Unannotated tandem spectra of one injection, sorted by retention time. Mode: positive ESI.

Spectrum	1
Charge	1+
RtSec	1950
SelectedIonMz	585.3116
195.0537 : 687
400.4095 : 133
413.4087 : 331
443.4697 : 141
473.4455 : 127
525.3926 : 308
527.4686 : 294
529.5420 : 408
567.4671 : 1000
568.5928 : 344

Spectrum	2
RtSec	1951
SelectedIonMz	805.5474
184.0735 : 140
301.1404 : 84
302.1464 : 71
413.2664 : 637
414.2702 : 1000
415.2729 : 584

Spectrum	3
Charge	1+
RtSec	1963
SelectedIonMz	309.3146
85.1167 : 116
95.0845 : 196
97.0454 : 214
109.0687 : 271
123.0955 : 186
151.1575 : 139
165.1767 : 140
249.1915 : 148
253.3156 : 124
291.2999 : 1000

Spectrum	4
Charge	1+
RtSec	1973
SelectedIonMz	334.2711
99.0752 : 80
168.9863 : 84
217.1583 : 101
261.3056 : 89
274.1096 : 82
288.2251 : 224
292.3121 : 101
299.1549 : 106
306.1949 : 79
316.3663 : 1000

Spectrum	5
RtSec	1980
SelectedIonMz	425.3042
99.0585 : 87
140.1780 : 85
313.2827 : 192
341.3450 : 238
351.4094 : 70
365.4395 : 104
367.4322 : 73
369.3083 : 1000
389.3691 : 58
408.4812 : 130

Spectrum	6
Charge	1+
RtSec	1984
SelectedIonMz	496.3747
104.1070 : 98
128.9536 : 100
184.0735 : 239
322.3472 : 537
323.3509 : 819
324.3538 : 1000
340.3588 : 120
341.3612 : 221
342.3645 : 226
422.3310 : 108

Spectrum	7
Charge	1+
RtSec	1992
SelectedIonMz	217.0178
110.9132 : 115
114.0587 : 87
155.0547 : 366
157.0839 : 1000
158.0628 : 144
161.0095 : 164
173.0613 : 523
175.0370 : 161
176.0481 : 375
199.1216 : 413

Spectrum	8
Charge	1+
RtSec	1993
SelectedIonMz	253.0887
123.0252 : 106
169.0169 : 102
179.0800 : 113
192.9840 : 288
195.0551 : 609
196.1612 : 100
197.1396 : 153
211.0529 : 533
217.2298 : 282
235.1470 : 1000

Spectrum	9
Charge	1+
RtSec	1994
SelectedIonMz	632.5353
364.3753 : 45
475.4686 : 46
476.4566 : 181
477.4485 : 203
478.5134 : 45
518.4745 : 265
519.4451 : 1000
520.4285 : 276

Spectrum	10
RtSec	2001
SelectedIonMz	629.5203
363.2957 : 67
431.3877 : 61
475.4653 : 183
476.4483 : 237
517.4655 : 220
518.4474 : 1000
543.4918 : 55
558.5667 : 42

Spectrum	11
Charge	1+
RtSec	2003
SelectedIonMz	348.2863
135.0299 : 198
176.0818 : 153
206.1736 : 157
208.2533 : 161
229.8378 : 271
246.2773 : 156
272.2085 : 187
288.2194 : 167
312.3520 : 169
330.2996 : 1000

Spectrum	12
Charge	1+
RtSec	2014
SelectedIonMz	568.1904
355.0416 : 117
371.1178 : 461
503.2753 : 45
507.5254 : 46
508.5172 : 51
519.1442 : 1000
549.4975 : 99
550.5468 : 163
551.4974 : 114

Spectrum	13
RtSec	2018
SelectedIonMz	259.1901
110.9740 : 51
129.0378 : 834
147.0212 : 1000
176.9789 : 50
184.9021 : 70
201.1261 : 122
217.0905 : 83
218.0306 : 53
241.0816 : 782
242.0536 : 322

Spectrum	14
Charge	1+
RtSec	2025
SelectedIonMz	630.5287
363.3082 : 44
432.3619 : 73
475.4241 : 137
476.4443 : 262
477.4153 : 78
517.4722 : 47
518.4308 : 1000
519.4417 : 711
520.4832 : 42

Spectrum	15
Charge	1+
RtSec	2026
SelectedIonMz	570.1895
371.2092 : 204
373.0331 : 260
505.1923 : 87
512.7199 : 90
521.1388 : 1000
533.3853 : 85
551.4700 : 285
552.5158 : 499
553.5522 : 402
561.9830 : 104

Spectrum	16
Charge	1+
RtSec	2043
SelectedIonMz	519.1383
281.0258 : 602
299.0012 : 201
433.6785 : 86
459.4519 : 242
461.4086 : 275
474.5059 : 111
475.4835 : 135
500.5229 : 286
501.5058 : 1000
503.1553 : 896

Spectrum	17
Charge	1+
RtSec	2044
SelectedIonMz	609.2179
183.9883 : 460
524.5172 : 130
527.0858 : 148
533.2739 : 148
549.3505 : 182
551.5892 : 211
572.5683 : 125
590.5856 : 433
591.4698 : 1000
592.4493 : 445

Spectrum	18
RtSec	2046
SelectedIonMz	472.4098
370.3379 : 134
386.7149 : 272
414.4834 : 491
415.4401 : 173
416.4457 : 180
417.2918 : 812
437.5115 : 290
453.8223 : 350
454.4948 : 919
455.4296 : 1000

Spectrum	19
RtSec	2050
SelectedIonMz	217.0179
115.0502 : 51
134.9728 : 52
155.0773 : 348
156.0274 : 273
157.1262 : 1000
173.1011 : 199
174.0880 : 62
175.0204 : 118
175.9717 : 177
199.1178 : 271

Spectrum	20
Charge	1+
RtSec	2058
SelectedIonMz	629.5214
363.2747 : 17
431.3377 : 184
461.3357 : 25
475.3999 : 78
487.3997 : 25
517.3985 : 347
543.4626 : 74
614.5002 : 17
629.5235 : 1000

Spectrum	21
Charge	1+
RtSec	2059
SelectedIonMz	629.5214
364.3185 : 46
431.3853 : 285
461.3979 : 73
475.4892 : 92
487.4691 : 111
517.4811 : 1000
543.4888 : 177

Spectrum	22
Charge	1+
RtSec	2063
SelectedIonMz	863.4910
111.0441 : 95
129.0545 : 56
265.0093 : 66
283.0193 : 551
443.2561 : 132
581.4797 : 59
603.4603 : 1000
621.4661 : 119

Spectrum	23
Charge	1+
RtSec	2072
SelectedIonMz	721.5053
606.6901 : 1000
637.1755 : 192
661.5835 : 283
662.8166 : 129
663.5394 : 166
677.4066 : 154
685.6779 : 126
703.0551 : 374
703.7219 : 488
704.6010 : 276

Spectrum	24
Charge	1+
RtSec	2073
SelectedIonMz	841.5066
184.0514 : 60
507.4312 : 74
517.3179 : 64
581.5704 : 1000
656.6817 : 253
756.2324 : 183
781.6329 : 142
797.4735 : 89
823.6729 : 281
841.4977 : 344

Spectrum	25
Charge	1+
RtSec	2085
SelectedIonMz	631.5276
431.3376 : 137
432.3406 : 284
433.3431 : 68
475.3996 : 59
476.4030 : 171
517.3986 : 141
518.4010 : 586
519.4036 : 201
544.4657 : 127
631.5297 : 1000

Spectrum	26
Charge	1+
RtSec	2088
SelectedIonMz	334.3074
95.0489 : 152
165.1952 : 85
232.2320 : 91
249.0070 : 117
274.2906 : 246
275.2908 : 162
278.3006 : 181
292.1916 : 93
316.3009 : 1000
317.2709 : 232

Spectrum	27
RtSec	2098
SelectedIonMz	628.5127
364.3073 : 50
431.3571 : 390
461.3596 : 74
475.4368 : 327
487.4263 : 120
500.4540 : 40
517.4095 : 1000
543.4787 : 243
557.4915 : 40

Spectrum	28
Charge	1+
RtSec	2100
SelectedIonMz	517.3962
362.4229 : 65
363.3008 : 78
364.3501 : 171
390.3775 : 60
431.3981 : 1000
459.4646 : 53
461.3976 : 195
487.4825 : 368
499.4975 : 70

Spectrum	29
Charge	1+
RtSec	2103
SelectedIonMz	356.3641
104.0327 : 122
212.2536 : 112
240.2760 : 129
268.0119 : 128
268.9343 : 70
270.3038 : 93
300.3681 : 103
326.4052 : 105
338.3429 : 1000
339.3255 : 736

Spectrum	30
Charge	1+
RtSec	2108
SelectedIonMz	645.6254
334.3188 : 1000
485.5332 : 50
491.4986 : 44
533.4470 : 44
559.7070 : 74
560.9659 : 94
585.2087 : 62
587.5796 : 62
627.6644 : 142
628.6823 : 102

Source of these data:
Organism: Homo sapiens
Instrument: LTQ Orbitrap Velos
Sample: material: Calu-3 2B4 cells; method: lipidomics, positive mode; time: 0 hours; treatment: MERS-CoV delta4b mutant infection
Title: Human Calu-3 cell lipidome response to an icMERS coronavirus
